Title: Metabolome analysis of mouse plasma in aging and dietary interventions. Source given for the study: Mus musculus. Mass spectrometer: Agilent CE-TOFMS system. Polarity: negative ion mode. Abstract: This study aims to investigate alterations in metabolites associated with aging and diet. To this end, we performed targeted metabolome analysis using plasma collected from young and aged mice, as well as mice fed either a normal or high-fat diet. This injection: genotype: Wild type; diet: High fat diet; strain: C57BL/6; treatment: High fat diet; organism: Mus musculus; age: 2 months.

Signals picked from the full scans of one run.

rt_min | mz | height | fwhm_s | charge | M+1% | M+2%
15.58 | 91.037 | 2.4e3 | 15 | - | - | -
15.59 | 60.130 | 8.6e3 | 5 | - | - | -
15.59 | 60.166 | 7.0e3 | 17 | - | - | -
15.59 | 92.447 | 2.2e3 | 8 | - | - | -
15.59 | 61.769 | 1.5e3 | 4 | - | - | -
15.60 | 120.415 | 4.3e3 | 5 | - | - | -
15.60 | 132.029 | 2.7e3 | 11 | - | - | -
15.60 | 61.317 | 2.1e3 | 7 | - | - | -
15.61 | 120.690 | 3.2e3 | 4 | - | - | -
15.61 | 194.984 | 2.0e3 | 17 | - | - | -
15.62 | 60.365 | 4.9e3 | 7 | - | - | -
15.62 | 94.016 | 4.6e3 | 53 | - | - | -
15.62 | 123.989 | 1.7e3 | 5 | - | - | -
15.62 | 118.710 | 1.7e3 | 6 | - | - | -
15.63 | 61.172 | 2.4e3 | 7 | - | - | -
15.64 | 60.568 | 3.7e3 | 3 | - | - | -
15.64 | 60.809 | 2.8e3 | 7 | - | - | -
15.65 | 92.133 | 1.0e4 | 6 | - | - | -
15.65 | 92.162 | 5.6e3 | 7 | - | - | -
15.65 | 92.191 | 4.6e3 | 7 | - | - | -
15.65 | 77.996 | 3.9e3 | 18 | - | - | -
15.65 | 60.537 | 3.8e3 | 6 | - | - | -
15.65 | 92.313 | 3.4e3 | 7 | - | - | -
15.67 | 279.050 | 1.7e3 | 7 | - | - | -
15.68 | 135.028 | 8.3e3 | 8 | - | - | -
15.68 | 60.396 | 4.5e3 | 5 | - | - | -
15.68 | 118.458 | 1.9e3 | 5 | - | - | -
15.68 | 94.992 | 1.7e3 | 9 | - | - | -
15.68 | 89.028 | 1.7e3 | 6 | - | - | -
15.69 | 92.218 | 4.5e3 | 8 | - | - | -
15.71 | 61.190 | 2.3e3 | 5 | - | - | -
15.71 | 121.290 | 2.2e3 | 5 | - | - | -
15.71 | 118.097 | 2.0e3 | 6 | - | - | -
15.72 | 92.341 | 2.9e3 | 6 | - | - | -
15.72 | 92.381 | 2.5e3 | 5 | - | - | -
15.72 | 118.641 | 1.8e3 | 7 | - | - | -
15.72 | 118.971 | 1.7e3 | 5 | - | - | -
15.73 | 120.638 | 3.2e3 | 5 | - | - | -
15.73 | 194.988 | 1.9e3 | 13 | - | - | -
15.73 | 106.021 | 1.8e3 | 17 | - | - | -
